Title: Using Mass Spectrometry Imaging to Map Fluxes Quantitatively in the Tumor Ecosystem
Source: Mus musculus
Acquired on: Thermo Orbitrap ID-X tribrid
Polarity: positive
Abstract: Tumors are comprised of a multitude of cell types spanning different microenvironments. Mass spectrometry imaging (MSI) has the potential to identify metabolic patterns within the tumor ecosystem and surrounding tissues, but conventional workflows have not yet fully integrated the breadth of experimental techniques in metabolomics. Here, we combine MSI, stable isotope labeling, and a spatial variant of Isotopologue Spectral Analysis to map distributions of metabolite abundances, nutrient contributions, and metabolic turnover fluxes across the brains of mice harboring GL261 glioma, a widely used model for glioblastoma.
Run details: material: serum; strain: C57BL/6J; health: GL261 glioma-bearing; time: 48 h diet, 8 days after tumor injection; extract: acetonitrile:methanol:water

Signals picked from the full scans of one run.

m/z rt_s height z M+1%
116.082 308 6.9e4 - -
98.060 308 6.7e4 - -
97.065 308 6.6e4 - -
179.107 308 6.4e4 - -
129.102 308 6.3e4 - -
133.064 308 6.1e4 - -
116.060 308 5.9e4 - -
154.123 308 5.5e4 - -
444.332 308 5.5e4 - -
199.181 308 5.3e4 - -
214.180 308 5.2e4 - -
176.128 308 5.1e4 - -
306.081 308 5.1e4 - -
95.086 308 4.8e4 - -
227.201 308 4.6e4 - -
167.107 308 4.5e4 - -
108.068 308 4.3e4 - -
213.123 308 4.2e4 - -
194.117 308 3.8e4 - -
195.138 308 3.4e4 - -
170.056 308 3.2e4 - -
178.107 308 3.0e4 - -
576.410 308 3.0e4 - -
104.037 310 1.8e5 - -
371.316 310 1.7e5 1 26
150.112 310 1.6e5 - -
171.149 310 1.5e5 - -
114.091 310 1.4e5 - -
399.162 310 1.4e5 - -
70.067 310 1.4e5 - -
124.076 310 1.3e5 - -
192.102 310 1.3e5 - -
132.056 310 1.2e5 - -
453.344 310 1.1e5 1 44
239.139 310 1.1e5 - -
248.132 310 1.0e5 - -
157.170 310 1.0e5 - -
180.102 310 1.0e5 - -
198.149 310 9.6e4 - -
778.518 310 9.5e4 1 79
228.196 310 9.4e4 - -
368.425 310 9.4e4 - -
71.062 310 9.3e4 - -
250.119 310 9.2e4 - -
113.060 310 9.1e4 - -
249.136 310 9.0e4 - -
151.096 310 8.7e4 - -
68.049 310 8.6e4 - -
123.055 310 8.0e4 - -
422.239 310 8.0e4 - -
109.101 310 7.7e4 - -
118.122 310 7.7e4 - -
434.238 310 7.6e4 - -
333.335 310 7.2e4 - -
203.139 310 7.0e4 - -
478.265 310 6.8e4 - -
174.128 310 6.8e4 - -
259.165 310 6.8e4 - -
82.065 310 6.6e4 - -
70.064 310 6.6e4 - -
404.228 310 6.0e4 - -
148.112 310 6.0e4 - -
155.107 310 5.9e4 - -
166.123 310 5.8e4 - -
186.149 310 5.7e4 - -
302.196 310 5.5e4 - -
154.026 310 5.3e4 - -
158.096 310 5.0e4 - -
215.175 310 5.0e4 - -
99.044 310 4.9e4 - -
450.233 310 4.8e4 - -
89.060 310 4.8e4 - -
334.186 310 4.7e4 - -
758.571 310 4.6e4 - -
214.099 310 4.6e4 - -
113.071 310 4.4e4 - -
156.102 310 4.2e4 - -
107.073 310 4.2e4 - -
106.053 312 7.9e4 - -
290.269 312 7.1e4 - -
139.027 312 6.6e4 - -
169.086 312 6.4e4 - -
415.212 312 5.6e4 - -
200.165 312 5.3e4 - -
183.102 312 4.7e4 - -
165.091 312 3.5e4 - -
151.087 312 3.3e4 - -
151.112 312 3.0e4 - -
125.107 312 3.0e4 - -
153.091 312 3.0e4 - -
83.049 312 2.9e4 - -
206.154 312 2.9e4 - -
101.107 312 2.8e4 - -
276.144 318 1.1e5 - -
284.099 318 7.0e4 - -
227.128 318 1.2e4 - -
138.066 318 1.0e4 - -
112.039 318 9.9e3 - -
113.035 318 9.2e3 - -
109.076 320 1.7e5 - -
97.076 320 1.1e5 - -
96.068 320 1.1e5 - -
125.071 320 9.7e4 - -
171.090 320 6.5e4 - -
262.128 320 4.2e4 - -
144.986 320 2.9e4 - -
144.985 320 2.4e4 - -
145.979 320 2.4e4 - -
260.124 320 2.0e4 - -
166.107 320 1.9e4 - -
149.132 320 1.0e4 - -
139.087 320 6.8e3 - -
334.140 322 7.3e4 - -
153.066 322 7.2e4 - -
335.143 322 4.9e4 - -
336.146 322 4.8e4 - -
127.050 322 4.6e4 - -
264.109 322 4.3e4 - -
139.050 322 3.5e4 - -
276.119 322 2.4e4 - -
680.480 322 1.7e4 - -
162.120 325 1.7e5 - -
84.081 325 1.4e5 - -
182.086 325 7.7e4 - -
126.091 325 5.8e4 - -
148.043 325 3.8e4 - -
141.091 325 1.9e4 - -
693.953 325 1.3e4 - -
217.107 325 1.2e4 - -
432.238 325 1.1e4 - -
138.055 325 9.7e3 - -
85.028 327 1.7e5 - -
136.079 327 4.7e4 - -
182.088 327 4.7e4 - -
249.116 327 2.4e4 - -
134.071 327 1.3e4 - -
230.248 327 1.2e4 - -
137.060 329 1.6e5 - -
106.065 329 1.4e5 - -
109.065 329 1.3e5 - -
162.103 329 1.0e5 - -
162.122 329 9.8e4 - -
204.063 329 9.5e4 - -
260.058 329 9.5e4 - -
183.078 329 8.1e4 - -
107.049 329 6.3e4 - -
117.057 329 5.5e4 - -
226.045 329 5.2e4 - -
288.138 329 4.9e4 - -
162.081 329 4.1e4 - -
91.056 329 3.7e4 - -
94.041 329 3.6e4 - -
137.073 329 3.6e4 - -
162.091 329 3.4e4 - -
162.074 329 3.1e4 - -
93.070 329 2.9e4 - -
206.081 329 2.7e4 - -
77.039 329 2.4e4 - -
340.125 329 2.4e4 - -
362.107 329 2.2e4 - -
134.060 329 2.2e4 - -
161.107 329 2.1e4 - -
89.039 329 1.8e4 - -
142.086 329 1.7e4 - -
246.134 329 1.4e4 - -
82.048 329 1.2e4 - -
161.092 331 7.6e4 - -
162.125 331 6.9e4 - -
162.088 331 5.8e4 - -
162.095 331 4.3e4 - -
144.066 331 3.4e4 - -
162.077 331 2.8e4 - -
119.086 331 2.8e4 - -
146.072 331 2.7e4 - -
285.029 331 2.2e4 - -
132.081 331 2.2e4 - -
122.092 331 1.8e4 - -
189.087 331 1.7e4 - -
137.071 331 9.8e3 - -
172.206 333 1.3e5 - -
161.130 333 7.4e4 - -
237.911 333 5.9e4 - -
151.096 333 3.7e4 - -
164.102 333 3.2e4 - -
81.070 333 3.1e4 - -
87.044 333 3.1e4 - -
121.101 333 3.1e4 - -
156.175 333 2.7e4 - -
115.087 333 2.4e4 - -
166.108 333 2.3e4 - -
94.065 333 2.2e4 - -
116.037 333 2.0e4 - -
76.076 333 1.8e4 - -
149.023 333 1.8e4 - -
149.071 333 1.3e4 - -
127.087 333 1.3e4 - -
147.080 333 1.3e4 - -
123.092 333 1.2e4 - -
247.166 333 1.0e4 - -
85.065 333 1.0e4 - -
